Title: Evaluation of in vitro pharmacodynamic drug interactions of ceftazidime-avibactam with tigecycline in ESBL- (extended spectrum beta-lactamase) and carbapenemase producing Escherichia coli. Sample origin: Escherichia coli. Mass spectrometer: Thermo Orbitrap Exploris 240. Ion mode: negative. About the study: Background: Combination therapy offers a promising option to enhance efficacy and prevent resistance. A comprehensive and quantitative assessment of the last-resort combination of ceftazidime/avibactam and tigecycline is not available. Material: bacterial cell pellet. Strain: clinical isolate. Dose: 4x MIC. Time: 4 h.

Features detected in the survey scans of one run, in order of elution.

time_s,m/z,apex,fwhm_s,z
356,236.9716,7.7e4,79,-
357,61.0182,2.1e6,3,-
357,73.0296,4.8e5,3,-
357,240.9699,2.2e5,74,-
358,202.0265,2.5e5,83,-
358,61.0182,2.0e6,3,-
358,156.9911,6.0e5,11,-
358,136.8635,1.4e5,14,-
358,283.0288,1.1e5,21,-
359,176.0931,4.8e5,11,1
359,227.1040,9.8e4,7,-
359,102.0562,7.3e4,17,-
360,141.0172,2.0e6,3,-
360,217.0033,1.5e6,81,-
360,234.9761,1.8e5,82,-
360,134.8663,1.6e5,7,-
360,132.8681,5.4e5,6,-
360,244.9655,8.8e4,68,-
361,235.9739,3.4e5,90,-
361,134.8652,2.8e5,17,-
363,187.1091,8.1e4,12,-
363,170.8335,1.8e6,3,-
363,168.8365,1.1e6,3,-
365,242.9667,1.3e5,69,-
365,141.0171,2.1e6,7,-
365,78.9189,1.5e5,2,-
365,218.0066,9.4e4,63,-
366,168.8365,1.7e6,2,-
366,80.9169,2.0e5,3,-
366,201.8485,1.6e5,6,-
366,176.8263,1.6e5,4,-
366,187.0101,9.8e4,89,-
367,245.7983,1.6e5,6,-
368,241.8025,5.8e5,6,1
368,212.7860,1.2e6,7,-
368,258.7331,9.9e5,5,1
368,256.7355,3.9e5,4,-
368,239.8050,3.2e5,6,-
368,285.7523,1.2e5,4,-
368,306.6783,1.1e5,4,-
368,167.8518,1.0e5,7,-
368,287.7498,9.0e4,5,-
369,218.7784,7.2e5,6,1
369,262.7285,5.9e5,4,1
369,222.7651,4.2e5,6,-
369,80.9169,4.2e5,6,-
369,78.9190,4.0e5,6,-
369,224.7631,3.4e5,6,-
369,180.8132,2.5e5,9,-
369,220.7671,1.8e5,6,-
369,304.6805,1.5e5,4,-
369,302.6829,1.2e5,4,-
369,169.8498,1.1e5,7,-
369,165.8947,1.0e5,6,-
369,163.8968,9.9e4,7,-
369,226.7612,8.6e4,6,-
370,61.0181,2.0e6,4,-
370,141.0171,2.0e6,5,-
370,178.8156,7.1e5,9,-
370,73.0296,4.8e5,10,-
370,333.8719,2.2e5,6,-
370,331.8744,1.1e5,6,-
370,364.0882,7.8e4,7,-
371,168.8365,1.2e6,3,-
371,176.8176,5.0e5,9,-
371,335.8695,1.7e5,5,1
372,459.1318,9.7e4,6,-
372,437.1498,7.3e4,7,-
373,89.0246,7.1e5,4,-
373,345.0806,3.6e5,7,1
373,601.1531,1.4e5,6,1
373,168.8365,1.6e6,2,-
373,132.8680,4.4e5,4,-
373,318.0612,9.4e4,7,-
374,148.0440,7.3e5,6,-
374,176.8264,1.5e5,8,-
374,235.9539,1.2e5,12,-
374,162.9402,8.8e4,94,-
375,407.0920,1.3e5,9,-
375,291.0989,8.4e4,6,-
375,89.0245,1.4e6,4,-
375,312.0471,1.5e5,13,-
375,212.0165,1.3e5,14,-
375,105.0510,9.1e4,11,-
376,148.0440,8.8e5,6,1
376,331.1048,2.7e5,9,-
376,252.0349,2.3e5,14,-
376,296.0694,2.0e5,14,-
376,153.0608,1.9e5,9,1
376,136.8635,1.7e5,31,-
376,208.9349,1.0e5,12,-
376,255.0094,7.7e4,11,-
376,391.1137,7.1e4,9,1
376,328.0234,6.9e4,9,-
376,360.1195,6.9e4,7,-
376,289.9217,9.1e5,9,1
376,132.8681,6.7e5,6,-
376,236.0609,5.5e5,14,-
376,153.0545,5.0e5,3,-
376,134.8651,3.3e5,9,-
376,293.9175,1.8e5,8,-
376,278.0008,8.3e4,12,-
376,355.1882,7.1e4,14,-
377,287.9247,7.7e5,9,-
377,239.0354,3.8e5,13,-
377,356.1722,1.8e5,14,1
377,217.1196,1.5e5,11,-
377,347.0789,1.5e5,8,-
377,346.0274,1.0e5,13,-
377,283.9078,8.0e4,9,-
377,281.9109,7.3e4,9,-
378,89.0245,1.7e6,6,1
378,313.9313,7.6e4,11,-
378,218.1036,7.1e5,6,1
378,73.0296,4.2e5,4,-
378,281.0993,2.6e5,6,1
380,61.9892,1.2e5,3,-
381,154.0597,9.8e4,5,-
382,68.0143,8.1e4,75,-
383,141.0172,2.1e6,9,-
384,61.0183,2.1e6,2,-
385,146.9662,2.2e6,5,-
385,174.8292,9.8e5,31,-
385,174.8273,3.8e5,32,-
385,198.8535,8.9e4,22,-
386,199.8514,1.9e5,22,-
386,141.0171,2.2e6,6,-
386,171.8345,2.8e5,4,-
387,197.8524,1.3e6,23,-
387,195.8555,1.0e6,24,-
387,199.8494,3.7e5,19,1
387,176.8264,3.4e5,29,-
387,175.8285,9.1e4,23,-
389,146.9662,1.9e6,11,-
389,173.8315,2.5e5,17,1
390,156.9911,6.1e5,5,-
390,201.8484,2.0e5,22,-
390,141.0171,2.1e6,4,-
390,132.8681,4.7e5,5,-
391,170.0921,4.8e5,51,-
392,328.0457,2.1e5,5,1
393,61.0182,2.0e6,2,-
393,217.1196,9.4e4,8,-
394,132.8681,4.1e5,3,-
394,160.0618,7.0e4,4,-
395,89.0245,8.3e5,9,-
395,173.8315,2.1e5,11,-
395,141.0171,2.0e6,11,-
395,61.0182,2.0e6,2,-
395,121.0887,2.3e5,22,-
395,171.8345,2.1e5,9,-
395,134.8949,1.8e5,13,-
396,85.9997,7.5e4,87,-
396,180.9238,6.9e4,26,-
396,61.0182,2.0e6,3,-
400,154.0578,6.4e5,14,-
400,73.0296,6.7e5,9,-
401,106.0412,9.2e4,4,-
403,168.8365,1.8e6,8,-
403,121.0887,1.0e6,4,-
403,132.8681,4.1e5,4,-
403,116.0719,2.3e5,4,-
404,156.9911,5.3e5,7,-
405,61.0182,2.0e6,4,-
406,156.9911,4.9e5,8,-
406,288.1932,1.5e5,6,1
406,264.1487,1.0e5,6,1
406,291.1678,7.2e4,7,1
407,116.0719,1.2e6,4,-
407,173.8315,1.0e5,9,-
408,136.8634,1.1e5,8,-
410,61.0182,2.0e6,6,-
410,134.8949,5.1e5,8,-
410,120.0853,3.2e5,4,-
410,176.8264,1.3e5,12,-
410,89.0245,5.5e5,16,-
410,213.1247,3.9e5,7,1
411,61.0182,2.0e6,3,-
413,119.9472,1.6e5,55,-
413,136.8634,1.0e5,4,-
414,356.1722,1.5e5,17,-
414,122.0856,7.1e4,12,-
415,199.0727,9.5e4,6,-
415,170.8335,1.6e6,4,-
415,73.0296,7.4e5,14,-
415,120.0853,4.7e5,8,-
415,179.0473,8.0e4,14,-
415,198.0750,7.8e4,13,-
416,134.8948,7.4e5,13,-
416,203.0918,3.5e5,13,-
416,136.8919,2.3e5,16,-
416,219.0657,1.4e5,13,-
416,265.1664,7.9e4,10,-
416,61.0182,2.1e6,9,-
416,143.0352,6.8e4,3,-
417,135.8950,7.5e4,16,-
418,171.0664,2.1e5,3,-
418,194.9061,1.5e5,15,-
419,106.0412,1.6e5,2,-
419,173.8314,7.9e4,6,-
